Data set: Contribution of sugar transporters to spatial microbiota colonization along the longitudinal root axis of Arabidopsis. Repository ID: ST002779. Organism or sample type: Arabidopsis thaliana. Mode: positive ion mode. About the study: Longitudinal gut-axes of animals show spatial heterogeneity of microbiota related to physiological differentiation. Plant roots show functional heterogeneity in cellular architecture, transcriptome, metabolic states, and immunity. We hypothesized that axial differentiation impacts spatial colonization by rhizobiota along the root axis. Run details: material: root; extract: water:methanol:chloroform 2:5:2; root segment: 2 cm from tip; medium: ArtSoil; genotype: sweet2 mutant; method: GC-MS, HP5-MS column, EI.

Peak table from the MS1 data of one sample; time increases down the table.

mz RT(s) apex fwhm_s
142.1 330 8.0e3 1
99.1 330 7.4e3 1
98.1 330 6.0e3 2
112.1 330 3.2e3 2
66.9 330 2.3e3 16
155.0 330 1.2e4 1
81.0 330 1.0e4 1
170.0 330 2.8e3 1
111.0 330 1.8e3 2
235.0 331 3.5e3 1
117.0 331 1.0e4 1
128.0 333 7.7e3 2
83.0 333 2.6e3 5
95.0 335 1.7e3 2
144.0 336 1.6e3 1
176.0 337 2.1e3 1
157.0 337 2.5e3 2
129.0 337 2.2e3 3
265.0 337 3.1e3 1
249.0 337 2.5e3 2
104.0 339 9.5e3 1
89.0 339 9.4e3 1
119.0 339 6.9e3 1
84.1 339 6.1e3 2
98.1 339 4.1e3 2
146.1 340 4.9e3 2
160.0 342 2.5e3 1
99.1 342 3.5e3 2
163.0 343 3.1e3 1
212.0 343 2.0e3 2
167.0 343 4.5e3 1
155.0 343 3.5e3 1
220.0 343 3.1e3 1
274.0 343 1.8e3 1
136.9 344 2.6e3 1
113.1 345 1.2e4 1
112.1 345 6.8e3 1
84.1 345 5.4e3 2
129.1 345 2.9e3 2
111.0 345 1.6e3 2
